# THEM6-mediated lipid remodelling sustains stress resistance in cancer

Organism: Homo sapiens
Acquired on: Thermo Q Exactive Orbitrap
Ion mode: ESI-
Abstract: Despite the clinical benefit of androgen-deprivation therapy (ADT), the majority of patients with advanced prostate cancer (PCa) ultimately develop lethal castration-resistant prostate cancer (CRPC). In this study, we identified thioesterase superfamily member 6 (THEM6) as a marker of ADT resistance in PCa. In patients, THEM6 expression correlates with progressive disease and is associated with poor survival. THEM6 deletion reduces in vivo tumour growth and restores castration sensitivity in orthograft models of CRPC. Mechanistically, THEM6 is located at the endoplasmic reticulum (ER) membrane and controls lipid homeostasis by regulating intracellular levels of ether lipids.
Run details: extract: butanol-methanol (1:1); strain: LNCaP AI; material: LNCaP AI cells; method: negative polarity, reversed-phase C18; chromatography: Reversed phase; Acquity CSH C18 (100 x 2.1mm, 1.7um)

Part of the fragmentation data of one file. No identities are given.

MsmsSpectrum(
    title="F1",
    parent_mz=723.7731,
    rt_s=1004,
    peakList={96.9698: 100, 194.9470: 63, 176.9361: 56, 78.9587: 17, 141.0028: 14, 540.3483: 13, 216.9286: 13, 481.0904: 12, 125.1281: 10}
)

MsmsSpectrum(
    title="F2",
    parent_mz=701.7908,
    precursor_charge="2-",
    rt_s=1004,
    peakList={718.7563: 100, 96.9695: 97, 194.9465: 85, 176.9359: 76, 620.7753: 55, 840.4056: 20, 737.3679: 19, 1066.8314: 18, 1143.2026: 18, 1194.3016: 18, 602.7601: 18, 664.7323: 17, 119.8839: 14}
)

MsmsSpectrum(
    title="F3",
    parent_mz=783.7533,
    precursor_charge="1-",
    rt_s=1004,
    peakList={96.9698: 100, 176.9366: 26, 194.9468: 18, 700.0635: 16, 216.9284: 16, 585.2267: 15, 244.0163: 15}
)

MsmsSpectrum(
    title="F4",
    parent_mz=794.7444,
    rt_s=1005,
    peakList={544.7552: 100, 526.7433: 60, 96.9694: 58, 562.7625: 50, 580.7769: 28, 598.7897: 20, 464.7851: 19, 78.9586: 17, 424.7925: 15, 176.9368: 15, 688.7356: 13, 725.4249: 12, 540.5883: 12}
)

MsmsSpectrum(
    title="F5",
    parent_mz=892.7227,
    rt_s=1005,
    peakList={96.9695: 100, 598.7855: 93, 580.7822: 47, 544.7535: 46, 526.7440: 34, 194.9469: 27, 866.1073: 24, 270.9778: 24, 268.8317: 21, 84.0272: 21}
)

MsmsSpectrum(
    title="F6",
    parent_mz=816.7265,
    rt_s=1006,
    peakList={96.9698: 100, 566.7383: 91, 548.7233: 44, 464.7949: 36, 584.7549: 32, 70.0342: 29, 646.7064: 28, 542.4432: 26, 502.3517: 24, 94.9521: 23, 65.0924: 21}
)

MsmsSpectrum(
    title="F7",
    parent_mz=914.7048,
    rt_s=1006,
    peakList={566.7380: 100, 620.7695: 89, 96.9696: 46, 700.7360: 41, 194.9457: 30, 628.6948: 28, 460.8135: 25, 222.8112: 24, 441.9595: 23, 524.5048: 23, 77.0083: 21, 120.0625: 19}
)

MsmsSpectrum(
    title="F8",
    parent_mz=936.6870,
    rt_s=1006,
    peakList={704.7100: 100, 788.6880: 73, 279.0136: 68, 181.0108: 56, 334.9231: 55, 150.1266: 50}
)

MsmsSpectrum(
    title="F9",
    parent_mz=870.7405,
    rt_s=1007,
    peakList={576.8071: 100, 442.8058: 95, 478.8286: 93, 194.9460: 47, 558.7986: 40, 96.9695: 40, 460.8184: 39, 522.7738: 37, 744.4574: 29, 677.7035: 28, 195.1881: 26, 127.0516: 26, 146.0296: 25, 213.0125: 22, 157.9734: 22, 192.1749: 22, 61.9564: 20}
)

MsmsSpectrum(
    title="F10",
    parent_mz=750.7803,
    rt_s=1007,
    peakList={456.8467: 100, 420.8247: 59, 438.8363: 52, 96.9695: 40, 216.9289: 17, 194.9469: 15, 176.9364: 11, 480.2425: 9, 221.8703: 8, 300.8601: 8, 136.9043: 7, 87.0408: 7, 52.9989: 6}
)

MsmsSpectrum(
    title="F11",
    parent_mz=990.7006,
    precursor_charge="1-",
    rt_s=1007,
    peakList={598.7884: 100, 176.9362: 29, 96.9694: 26, 916.8677: 22, 490.8067: 20, 270.0890: 19, 541.6845: 18, 544.7599: 17, 426.3180: 17, 457.2131: 17, 401.7735: 16, 260.9240: 15, 82.9007: 14}
)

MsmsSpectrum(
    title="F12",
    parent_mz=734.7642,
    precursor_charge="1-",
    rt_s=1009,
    peakList={96.9695: 100, 198.9180: 38, 216.9284: 29, 176.9364: 26, 194.9456: 22, 730.4177: 21, 78.9588: 20, 450.7520: 19, 626.9838: 19, 351.1491: 18, 579.5183: 17, 66.9121: 16, 165.9687: 16, 313.2332: 16, 238.2661: 15}
)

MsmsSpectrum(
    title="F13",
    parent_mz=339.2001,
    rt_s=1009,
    peakList={339.2003: 100, 98.9737: 4, 302.8694: 3, 96.9696: 3, 78.9585: 3, 242.2798: 2, 63.0684: 2}
)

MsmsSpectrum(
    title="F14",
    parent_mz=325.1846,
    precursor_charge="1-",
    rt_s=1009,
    peakList={325.1845: 100, 183.0121: 3, 236.1671: 1, 271.0577: 1, 119.0768: 1, 141.8582: 1, 90.1237: 1}
)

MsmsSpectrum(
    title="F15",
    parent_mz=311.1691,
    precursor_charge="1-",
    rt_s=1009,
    peakList={311.1692: 100, 183.0126: 3, 149.0977: 2, 293.3171: 1, 248.8575: 1, 87.0369: 1}
)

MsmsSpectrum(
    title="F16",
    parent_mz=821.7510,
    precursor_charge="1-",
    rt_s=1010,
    peakList={194.9465: 100, 96.9696: 54, 176.9359: 35, 222.0184: 25, 196.9306: 23}
)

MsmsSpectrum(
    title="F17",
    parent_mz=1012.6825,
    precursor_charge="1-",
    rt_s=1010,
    peakList={566.7419: 100, 646.7009: 90, 718.7566: 89, 774.5173: 82, 918.9778: 66, 225.0837: 64, 535.5135: 63, 482.1694: 63, 574.3199: 63, 87.8804: 61, 97.8589: 57, 71.9974: 54}
)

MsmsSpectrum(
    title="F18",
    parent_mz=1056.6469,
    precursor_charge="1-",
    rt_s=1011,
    peakList={744.7014: 100, 85.6557: 82, 438.7607: 77, 99.1305: 77, 128.6890: 77}
)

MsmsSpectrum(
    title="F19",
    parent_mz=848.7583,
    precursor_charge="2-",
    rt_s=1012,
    peakList={456.8459: 100, 438.8352: 44, 420.8266: 12, 194.9465: 12, 620.7661: 10, 718.7422: 9, 683.2434: 8, 679.2776: 8, 308.9188: 7, 227.1602: 6, 183.6217: 6, 224.6063: 6, 142.3726: 5, 134.8260: 5, 157.4943: 4}
)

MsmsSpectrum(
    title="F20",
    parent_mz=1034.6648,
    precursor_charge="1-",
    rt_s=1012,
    peakList={866.0247: 100, 732.3838: 81, 119.4761: 80, 206.5167: 76, 139.1655: 72, 91.5991: 72, 81.4257: 56}
)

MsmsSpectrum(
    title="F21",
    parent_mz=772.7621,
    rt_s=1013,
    peakList={442.8083: 100, 460.8179: 83, 478.8304: 80, 96.9695: 51, 424.7965: 40, 194.9467: 31, 420.8226: 12, 522.7712: 11, 558.7945: 11, 176.9357: 10, 277.7903: 9, 318.8767: 8, 561.2183: 8, 514.4255: 8, 93.8947: 7, 72.8870: 7, 54.0744: 7}
)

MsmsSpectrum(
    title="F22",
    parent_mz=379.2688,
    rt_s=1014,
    peakList={294.0562: 100, 109.0178: 94, 147.9900: 92, 147.8141: 90, 139.0072: 89, 77.9237: 88}
)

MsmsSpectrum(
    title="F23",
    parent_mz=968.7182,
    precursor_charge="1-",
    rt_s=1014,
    peakList={576.8082: 100, 176.9356: 22, 304.0970: 19, 769.3203: 19, 536.0138: 18, 520.8535: 17, 122.8685: 15, 85.9119: 15}
)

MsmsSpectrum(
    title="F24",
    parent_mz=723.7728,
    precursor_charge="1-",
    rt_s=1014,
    peakList={96.9696: 100, 176.9357: 67, 194.9460: 41, 216.9281: 31, 405.0063: 24, 222.0131: 23, 586.0847: 22, 170.1796: 22, 78.9591: 20, 193.8948: 19, 113.8931: 19}
)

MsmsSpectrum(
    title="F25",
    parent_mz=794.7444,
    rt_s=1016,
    peakList={526.7430: 100, 544.7582: 72, 562.7677: 62, 96.9695: 55, 580.7773: 48, 464.7879: 47, 598.7929: 25, 198.9180: 22, 442.8058: 19, 176.9365: 15, 194.9465: 15, 426.6629: 14, 232.0128: 13, 272.1748: 12, 56.0207: 9}
)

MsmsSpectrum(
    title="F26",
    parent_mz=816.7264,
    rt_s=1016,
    peakList={566.7383: 100, 584.7441: 81, 96.9699: 39, 442.7021: 29, 434.6752: 28, 292.8091: 25, 287.1174: 25, 170.8181: 24, 349.0042: 23, 173.8854: 23, 434.7693: 23, 183.0171: 22, 277.9859: 22, 129.0205: 21, 97.0541: 20}
)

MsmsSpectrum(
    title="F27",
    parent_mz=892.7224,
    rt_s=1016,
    peakList={598.7874: 100, 544.7570: 76, 96.9696: 38, 562.7665: 32, 580.7772: 31, 198.9181: 28, 464.7859: 20, 111.0107: 20, 607.9603: 19, 633.1935: 19, 194.9477: 19, 185.0804: 18, 411.8429: 18, 433.8065: 17, 278.0872: 16}
)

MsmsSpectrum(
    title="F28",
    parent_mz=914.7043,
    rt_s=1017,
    peakList={566.7383: 100, 620.7747: 79, 602.7598: 42, 584.7454: 42, 96.9696: 37, 139.0165: 31, 830.2361: 29, 198.9179: 27, 548.7266: 27, 111.8618: 26, 150.9399: 23}
)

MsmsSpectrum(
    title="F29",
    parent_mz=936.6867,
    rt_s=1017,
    peakList={704.7085: 100, 650.6769: 85, 668.6919: 70, 457.3153: 58, 685.9683: 55, 686.6951: 55, 89.1047: 49, 455.9622: 47, 406.0176: 45, 72.0538: 44, 87.8868: 44, 342.2385: 42, 116.8366: 41}
)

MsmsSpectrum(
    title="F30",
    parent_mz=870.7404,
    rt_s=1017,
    peakList={442.8090: 100, 460.8178: 60, 576.8072: 59, 96.9697: 56, 194.9459: 46, 478.8272: 40, 551.3663: 32, 216.9270: 29, 301.3390: 28, 159.8586: 28, 66.0781: 26, 102.9724: 21}
)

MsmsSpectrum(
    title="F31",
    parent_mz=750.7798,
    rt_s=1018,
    peakList={456.8452: 100, 420.8253: 65, 194.9470: 33, 438.8348: 30, 176.9362: 18, 216.9278: 16, 96.9696: 15, 222.8505: 9, 87.8846: 9, 592.0847: 9, 196.2285: 8, 289.8452: 8}
)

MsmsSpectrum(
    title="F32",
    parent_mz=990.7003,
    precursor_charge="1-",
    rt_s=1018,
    peakList={598.7866: 100, 544.7543: 61, 569.1337: 32, 306.7297: 27, 95.8698: 24}
)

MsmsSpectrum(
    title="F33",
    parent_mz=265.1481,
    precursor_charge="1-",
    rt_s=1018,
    peakList={265.1480: 100, 96.9601: 30, 144.9919: 4, 246.1428: 1, 53.9696: 1}
)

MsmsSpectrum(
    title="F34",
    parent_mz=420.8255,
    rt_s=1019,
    peakList={91.3243: 100, 80.9648: 37, 181.9473: 36, 330.6112: 25, 311.6782: 24, 313.4611: 23, 126.8220: 22, 63.4033: 22, 111.3022: 20, 56.6197: 18}
)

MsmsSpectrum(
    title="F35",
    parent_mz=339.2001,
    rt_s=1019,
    peakList={339.1999: 100, 163.1132: 5, 96.9694: 5, 98.9738: 5, 200.9210: 4, 218.9332: 3, 78.9588: 3, 198.9181: 3, 180.8710: 3, 141.8833: 3}
)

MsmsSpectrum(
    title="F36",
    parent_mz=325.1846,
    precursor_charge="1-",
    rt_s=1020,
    peakList={325.1847: 100, 183.0122: 2, 141.8655: 1, 236.9755: 1, 141.8774: 1}
)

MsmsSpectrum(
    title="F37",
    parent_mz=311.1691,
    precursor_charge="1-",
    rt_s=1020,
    peakList={311.1692: 100, 149.0973: 4, 183.0116: 3, 202.0239: 1, 144.1374: 1, 140.9921: 1, 97.8848: 1, 199.1450: 1, 185.1898: 1, 63.0869: 1, 64.9759: 1}
)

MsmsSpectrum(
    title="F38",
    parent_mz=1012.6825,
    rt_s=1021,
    peakList={602.7587: 100, 831.4772: 88, 962.1965: 76, 566.7322: 76, 404.1991: 75, 473.0811: 73, 293.9700: 72, 496.9455: 72, 259.0277: 68, 129.8976: 62, 120.0599: 59}
)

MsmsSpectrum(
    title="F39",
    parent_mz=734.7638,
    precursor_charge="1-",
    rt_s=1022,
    peakList={96.9697: 100, 176.9361: 32, 72.3230: 17, 81.1825: 16}
)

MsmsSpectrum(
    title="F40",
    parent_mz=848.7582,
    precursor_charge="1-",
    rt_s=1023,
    peakList={776.9058: 100, 531.2238: 91, 622.6414: 81, 107.8700: 81, 486.8269: 80, 221.8924: 71, 71.9622: 69}
)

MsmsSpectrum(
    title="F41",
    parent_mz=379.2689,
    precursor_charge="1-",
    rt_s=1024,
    peakList={139.0078: 100, 333.2631: 65, 338.6531: 62, 150.9823: 54, 61.0129: 46, 55.9535: 44}
)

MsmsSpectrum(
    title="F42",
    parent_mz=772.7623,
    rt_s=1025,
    peakList={442.8083: 100, 460.8181: 65, 478.8292: 62, 96.9695: 40, 424.7963: 37, 176.9360: 16, 576.8018: 14, 558.7925: 13, 194.9456: 10, 216.9272: 9, 522.7727: 9, 386.0481: 7, 97.0324: 6, 256.7924: 6, 71.0424: 6, 78.9587: 5}
)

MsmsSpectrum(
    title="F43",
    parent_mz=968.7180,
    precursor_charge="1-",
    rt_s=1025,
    peakList={576.8081: 100, 96.9695: 33, 194.9466: 32, 913.7622: 32, 651.9022: 30, 707.5223: 29, 526.2159: 28, 908.6509: 28}
)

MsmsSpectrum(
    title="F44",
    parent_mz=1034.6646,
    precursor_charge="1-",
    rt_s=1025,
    peakList={668.6814: 100, 722.7183: 88, 401.1075: 84, 581.2847: 75, 1030.6130: 72, 263.1198: 70, 97.1191: 69, 219.0352: 69, 284.7591: 66, 93.0631: 64, 74.0837: 63, 79.1101: 61}
)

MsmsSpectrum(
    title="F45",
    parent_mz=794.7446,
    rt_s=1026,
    peakList={544.7547: 100, 526.7470: 71, 580.7783: 48, 562.7669: 48, 96.9695: 28, 598.7907: 21, 482.8001: 19, 464.7854: 15, 436.4139: 14, 747.5875: 14, 409.2452: 14, 430.4155: 13, 642.2551: 13, 165.9135: 12, 625.4092: 12}
)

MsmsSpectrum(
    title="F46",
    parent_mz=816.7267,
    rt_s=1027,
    peakList={584.7494: 100, 566.7396: 99, 96.9695: 31, 548.7281: 30, 557.0988: 28, 376.7148: 26, 398.9715: 25, 72.0558: 21}
)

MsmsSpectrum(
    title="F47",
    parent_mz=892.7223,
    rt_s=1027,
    peakList={562.7696: 100, 544.7568: 97, 598.7869: 97, 580.7797: 53, 96.9694: 44, 526.7460: 37, 464.7821: 33, 86.0912: 27, 179.2048: 23}
)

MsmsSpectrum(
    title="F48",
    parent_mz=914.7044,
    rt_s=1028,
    peakList={566.7372: 100, 96.9696: 55, 602.7578: 55, 584.7502: 53, 628.7004: 36, 620.7651: 34, 648.8562: 34, 216.9277: 32, 463.3015: 26}
)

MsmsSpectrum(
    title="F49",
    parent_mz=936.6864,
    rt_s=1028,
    peakList={650.6740: 100, 505.5283: 76, 668.6860: 66, 686.6951: 58, 683.9263: 57, 137.1752: 46, 67.9438: 42, 102.9127: 41}
)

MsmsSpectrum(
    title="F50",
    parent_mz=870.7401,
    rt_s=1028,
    peakList={460.8185: 100, 478.8279: 55, 576.8074: 40, 194.9471: 35, 442.8038: 33, 96.9695: 31, 641.6724: 28, 96.1263: 25, 88.0594: 23, 69.8890: 23, 92.0482: 22, 95.9019: 22, 100.0209: 22, 114.8617: 20}
)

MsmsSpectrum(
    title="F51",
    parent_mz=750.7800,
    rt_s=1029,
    peakList={456.8454: 100, 420.8279: 36, 438.8347: 32, 194.9468: 16, 216.9291: 15, 402.8106: 12, 96.9696: 11, 53.0239: 6, 53.9259: 6}
)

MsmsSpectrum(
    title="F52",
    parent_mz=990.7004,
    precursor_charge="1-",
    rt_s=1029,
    peakList={598.7881: 100, 544.7559: 85, 96.9693: 67, 331.7202: 66, 248.9842: 65, 304.0366: 64}
)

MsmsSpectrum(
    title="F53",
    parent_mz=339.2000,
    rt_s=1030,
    peakList={339.1999: 100, 96.9699: 7, 302.8722: 6, 163.1136: 5, 78.9586: 4, 200.9222: 3, 262.8374: 3}
)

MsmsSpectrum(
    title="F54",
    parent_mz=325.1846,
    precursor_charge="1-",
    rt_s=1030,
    peakList={325.1846: 100, 183.0128: 4, 89.1019: 1, 97.9419: 1}
)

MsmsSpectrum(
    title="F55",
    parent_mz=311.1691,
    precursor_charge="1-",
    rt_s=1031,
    peakList={311.1693: 100, 149.0975: 4, 183.0125: 2, 262.1960: 1, 50.9393: 1}
)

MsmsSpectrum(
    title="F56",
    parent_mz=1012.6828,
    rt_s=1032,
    peakList={620.7673: 100, 952.6219: 77, 778.8358: 68, 542.8349: 61, 584.9024: 60, 298.3416: 60, 476.9128: 59, 527.5019: 55, 222.2755: 53, 165.9824: 52}
)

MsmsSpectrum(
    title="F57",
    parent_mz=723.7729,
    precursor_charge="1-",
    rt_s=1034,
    peakList={96.9697: 100, 194.9462: 24, 595.6778: 19, 325.0656: 17, 580.1617: 16, 165.8380: 15, 60.0272: 15, 155.0882: 15, 167.8257: 14, 654.9286: 14, 60.0508: 12}
)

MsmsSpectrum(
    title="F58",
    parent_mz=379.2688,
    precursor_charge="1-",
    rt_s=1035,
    peakList={139.0068: 100, 333.2617: 78, 223.0645: 73, 64.0704: 52}
)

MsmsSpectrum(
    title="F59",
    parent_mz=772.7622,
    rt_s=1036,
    peakList={442.8068: 100, 460.8179: 67, 478.8306: 49, 424.7975: 35, 96.9696: 24, 176.9364: 15, 194.9474: 12, 522.7742: 12, 576.8085: 9, 167.0012: 7, 745.1293: 7, 120.8636: 6, 449.3307: 6, 230.0620: 6, 378.0426: 6}
)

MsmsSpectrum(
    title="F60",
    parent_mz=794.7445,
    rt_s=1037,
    peakList={544.7590: 100, 526.7446: 81, 580.7749: 50, 464.7876: 46, 562.7659: 27, 96.9698: 19, 598.7912: 16, 790.4614: 16, 482.8045: 16, 206.8679: 15, 570.6382: 15, 634.7286: 15, 706.0573: 15, 653.0423: 13, 145.1763: 13, 176.9353: 12}
)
